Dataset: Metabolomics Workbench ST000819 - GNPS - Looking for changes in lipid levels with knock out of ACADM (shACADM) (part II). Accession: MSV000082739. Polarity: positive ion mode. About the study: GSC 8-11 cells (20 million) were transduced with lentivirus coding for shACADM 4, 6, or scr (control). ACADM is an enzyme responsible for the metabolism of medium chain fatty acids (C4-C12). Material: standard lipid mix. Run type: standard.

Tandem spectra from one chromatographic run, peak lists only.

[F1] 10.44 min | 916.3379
610.872 5
611.879 46
612.885 43
613.892 19
614.894 2
916.337 100

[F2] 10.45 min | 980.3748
80.948 4
88.113 9
281.051 17
341.026 7
355.070 25
429.090 22
503.091 5
503.115 5
920.252 4
920.424 4
921.303 20
922.257 15
922.302 95
944.333 4
944.807 4
945.783 6
963.734 19
980.367 100

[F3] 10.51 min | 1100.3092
207.030 1
221.085 1
223.064 1
266.999 2
281.049 6
295.101 1
297.083 2
341.018 7
355.069 21
369.120 1
371.100 25
415.037 1
429.087 13
445.119 15
503.105 4
519.137 2
577.125 1
593.159 1
1100.308 100

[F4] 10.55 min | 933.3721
611.879 1
612.884 12
613.889 7
614.894 1
627.902 2
628.912 25
629.919 14
630.923 1
933.370 100

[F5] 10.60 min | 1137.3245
207.032 1
221.083 1
223.064 1
266.998 2
281.050 6
295.104 1
297.081 2
341.017 6
355.068 20
369.116 1
371.101 24
415.035 1
429.088 14
445.120 15
503.106 4
519.135 2
577.124 1
1137.318 100

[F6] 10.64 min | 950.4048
612.883 2
613.890 24
614.893 2
644.939 4
645.946 44
646.950 4
950.404 100

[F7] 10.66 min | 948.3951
610.879 1
611.875 9
612.882 9
613.891 3
642.929 1
643.934 18
644.939 17
645.943 6
948.393 100

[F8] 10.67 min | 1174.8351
207.031 1
221.085 1
223.062 1
266.998 2
281.050 4
282.049 1
295.104 1
297.083 1
324.992 1
341.018 4
355.069 15
356.070 3
371.101 16
372.104 3
415.035 1
429.087 8
430.086 2
445.118 10
446.118 2
503.104 3
504.111 1
519.133 1
1109.688 1
1114.771 1
1171.043 1
1174.827 100

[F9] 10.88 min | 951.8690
88.112 4
100.111 4
102.128 100
103.088 17
103.131 17
579.516 5
579.532 7
580.537 19
933.797 4

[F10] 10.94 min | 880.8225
579.533 36
593.548 61
607.564 4
880.830 100

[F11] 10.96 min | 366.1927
88.113 59
201.045 10
279.093 100
331.267 2
366.197 34

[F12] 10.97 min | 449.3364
59.064 41
88.113 1
102.128 1
203.036 1
328.975 1
367.107 1
379.903 1
388.946 1
389.046 1
432.392 1
449.338 100

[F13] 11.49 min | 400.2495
74.099 3
88.114 100
102.129 6
132.139 3
271.154 7
383.234 3
383.282 11
400.249 62

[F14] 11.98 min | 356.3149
59.064 3
74.098 3
88.113 94
102.129 21
116.143 2
121.065 2
161.096 3
165.090 3
227.128 13
233.155 3
249.185 7
253.146 4
297.153 3
321.217 3
321.276 3
339.177 2
339.202 9
339.250 7
339.291 4
339.330 6
356.315 100

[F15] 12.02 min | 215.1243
59.063 3
69.963 10
71.942 5
89.036 3
113.951 100
127.113 3
131.082 9
131.961 20
133.104 3
151.111 2
154.977 88
155.074 3
155.118 2
156.002 2
169.084 3
172.987 3
173.094 4
173.129 14
173.987 4
174.007 12
179.103 2
180.068 2
197.077 3
197.118 8
197.153 3
198.079 2
198.131 3
215.127 52

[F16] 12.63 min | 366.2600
88.113 54
201.046 9
279.093 100
331.253 4
349.296 2
366.264 17

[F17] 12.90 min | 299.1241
57.074 5
59.064 5
88.114 7
96.951 11
102.128 3
130.938 76
153.013 5
156.102 5
180.977 5
187.000 99
198.113 6
217.080 6
238.937 8
239.022 4
243.064 43
246.229 3
263.237 5
264.159 3
264.240 4
281.049 4
281.198 3
281.249 11
282.173 5
282.211 3
282.249 4
282.280 5
283.051 3
299.126 100

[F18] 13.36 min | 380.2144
59.061 2
88.114 34
102.129 100
133.982 3
149.023 2
195.125 12
201.042 7
225.923 3
251.047 18
256.965 4
259.936 15
279.093 71
279.163 5
285.941 6
293.107 4
301.875 2
319.883 3
319.954 3
320.006 2
338.969 3
345.142 3
345.279 4
363.175 7
363.208 3
363.301 27
380.213 80

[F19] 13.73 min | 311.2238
81.072 2
88.114 6
123.076 2
127.085 2
137.060 2
139.113 3
164.073 2
165.055 2
175.111 4
195.173 8
210.115 3
210.161 4
220.134 4
221.116 23
251.019 4
251.194 2
265.218 5
266.179 4
269.150 3
275.199 10
276.194 17
277.179 9
293.175 2
293.211 25
294.148 2
294.176 14
294.206 49
311.223 100

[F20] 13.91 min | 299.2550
57.073 5
59.063 5
88.114 9
95.086 3
96.951 12
130.938 81
153.013 7
156.101 6
180.977 6
187.000 100
198.112 6
212.136 3
217.081 4
217.102 3
238.937 6
238.985 4
239.025 5
243.063 42
245.225 5
246.228 4
263.236 6
264.205 3
264.237 6
281.246 17
282.175 4
282.201 5
282.248 4
282.280 12

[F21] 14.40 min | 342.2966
59.063 4
74.099 8
81.071 3
88.113 100
102.129 9
167.072 3
180.975 3
199.044 3
253.254 3
261.228 3
271.241 3
279.094 3
279.192 4
279.232 14
282.060 3
289.184 5
289.252 4
301.075 10
301.140 11
307.154 5
307.192 12
307.225 3
307.267 11
325.165 7
325.203 18
325.273 12
325.309 18
342.301 29

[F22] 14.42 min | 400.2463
74.099 4
88.113 100
102.128 5
132.137 5
271.151 7
315.188 4
339.973 2
347.262 2
365.226 2
365.330 2
382.316 3
383.227 3
383.278 12
400.249 63

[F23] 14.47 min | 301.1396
59.063 3
88.113 12
132.934 4
180.978 100
188.996 7
198.988 2
214.154 4
222.907 3
240.919 4
240.995 5
241.035 18
245.058 2
266.181 6
266.218 3
266.259 3
283.168 7
284.184 22
284.225 3
284.268 12
284.293 12
301.140 90

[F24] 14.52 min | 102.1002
57.074 3
58.069 100
60.048 76
60.084 38
72.083 21
74.099 67

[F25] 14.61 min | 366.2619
88.114 54
201.046 9
279.093 100
331.255 3
366.263 20

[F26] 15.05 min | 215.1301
59.064 4
69.963 9
71.942 5
89.037 3
109.101 3
113.951 100
127.113 3
131.083 10
131.961 17
133.100 4
141.957 3
154.977 94
155.072 3
155.109 3
155.999 3
161.095 3
170.083 4
173.094 4
173.129 18
173.977 4
174.008 13
179.107 3
180.070 3
197.084 4
197.117 6
197.153 4
198.085 3
198.129 6

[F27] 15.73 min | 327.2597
59.064 34
77.041 7
88.113 30
89.115 7
98.985 100
152.062 29
153.069 26
155.083 6
168.056 14
174.992 70
215.025 44
223.000 7
224.978 16
228.093 16
229.099 7
233.036 22
251.000 68
251.049 28
266.988 55
267.054 7
267.188 8
292.198 10
309.175 6
309.202 7
309.234 6
310.210 35
310.236 16
310.277 6

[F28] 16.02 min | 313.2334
59.063 5
88.114 4
91.055 76
105.030 3
149.023 100
205.085 34
212.128 3
239.069 5
253.003 3
269.035 4
277.216 4
278.218 7
295.225 6
296.180 3
296.198 3
296.230 21

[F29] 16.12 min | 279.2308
88.113 28
98.976 100
121.029 4
149.023 87
158.012 5
158.996 77
159.032 59
173.051 4
177.007 2
177.043 2
201.046 43
205.086 11
219.018 6
219.053 33
219.090 15
279.229 9

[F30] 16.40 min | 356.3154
59.064 4
74.098 4
88.113 100
102.092 2
102.128 22
121.064 3
161.095 4
165.090 3
227.127 15
233.153 3
249.185 7
253.143 4
260.930 2
283.107 2
293.215 2
296.040 3
297.155 4
321.167 2
321.239 3
321.280 4
339.205 13
339.250 5
339.292 7
339.326 7
356.315 79

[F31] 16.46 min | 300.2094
81.072 3
88.114 17
89.061 7
93.069 2
95.086 2
102.128 4
116.146 3
121.101 3
130.938 5
133.086 9
135.117 4
149.133 3
163.149 3
177.111 5
180.977 4
187.000 4
188.002 4
240.011 3
244.066 3
247.170 9
247.241 8
265.178 18
265.216 12
265.251 14
283.179 100
283.227 14
283.263 45
300.207 51

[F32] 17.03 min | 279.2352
88.113 23
98.976 100
121.028 3
149.023 77
158.012 6
158.996 72
159.032 57
173.051 4
177.008 2
177.043 3
201.046 38
205.086 9
219.018 5
219.054 32
219.090 16
279.232 9

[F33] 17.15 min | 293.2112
60.086 1
88.114 16
98.977 2
102.129 48
112.993 1
113.951 2
149.024 2
172.920 1
172.988 11
173.010 2
173.045 2
173.983 1
177.093 1
209.114 1
210.158 2
232.925 1
232.971 2
233.042 5
233.070 4
237.113 6
256.962 5
265.225 1
275.168 2
275.201 5
276.161 2
276.200 1
276.256 1
293.209 100

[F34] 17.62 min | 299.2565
57.073 5
59.064 5
80.950 3
88.114 8
96.952 11
130.939 75
153.012 7
156.103 3
180.979 6
187.001 100
198.112 4
217.083 4
238.939 11
238.984 4
239.023 6
243.063 39
245.224 4
246.227 3
257.151 3
263.236 8
264.240 6
281.050 3
281.248 14
282.207 4
282.252 5
282.280 7
283.051 3
299.259 15

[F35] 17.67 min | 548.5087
88.113 2
102.129 2
107.049 13
149.059 35
163.111 5
167.069 18
205.124 2
219.174 2
419.350 74
475.414 96
531.408 8
531.476 15
548.503 100

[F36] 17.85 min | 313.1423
57.072 3
59.062 10
65.045 2
91.055 80
95.086 2
121.030 3
149.022 100
168.144 6
170.049 2
170.120 2
194.157 3
205.085 36
212.094 5
222.112 5
239.075 7
278.208 3
278.225 8
295.233 14
296.177 6
296.212 3
296.235 22
313.141 80

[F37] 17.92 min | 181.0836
54.989 6
56.968 2
61.070 2
71.953 3
79.073 2
88.115 2
91.058 2
98.976 100
102.975 4
116.987 2
121.125 5
140.001 36
145.096 3
163.113 3
181.085 58

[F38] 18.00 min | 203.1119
59.064 2
82.999 100
84.001 5
101.009 90
102.010 3
102.092 3
102.967 3
105.069 2
119.019 5
123.080 12
125.026 6
142.035 3
143.019 28
143.055 96
144.058 4
151.075 13
161.065 9
161.096 6
161.965 3
168.101 10
173.107 7
185.043 3
185.084 8
185.127 2
186.080 4
186.112 21
188.128 3
203.111 51

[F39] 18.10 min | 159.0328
54.989 12
55.021 2
56.967 3
71.952 4
97.065 8
98.976 100
123.084 2
141.089 13
159.030 8

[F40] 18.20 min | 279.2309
98.977 100
149.023 26
158.997 79
159.033 46
173.051 3
177.007 3
177.044 2
201.046 31
205.086 3
219.019 13
219.054 26
219.090 10
279.228 4

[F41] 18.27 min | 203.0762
59.064 6
82.999 88
84.001 5
95.086 4
98.976 9
101.009 68
102.089 3
111.001 5
119.020 6
120.937 3
123.079 11
125.028 10
143.018 32
143.034 6
143.055 100
143.080 3
144.021 4
144.056 4
151.076 16
161.069 16
161.091 5
161.965 4
168.106 11
173.107 12
185.049 5
185.086 11
186.112 23
203.073 17

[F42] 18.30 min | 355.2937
59.063 37
88.110 4
88.118 3
102.092 4
152.066 4
175.129 4
190.911 8
214.952 2
229.045 5
232.953 9
234.893 11
234.917 3
254.075 3
254.149 3
254.212 9
255.123 3
255.142 3
294.938 8
294.960 5
295.049 3
295.092 7
295.195 12
312.961 3
320.270 3
337.037 3
338.189 3
338.230 3
355.292 100
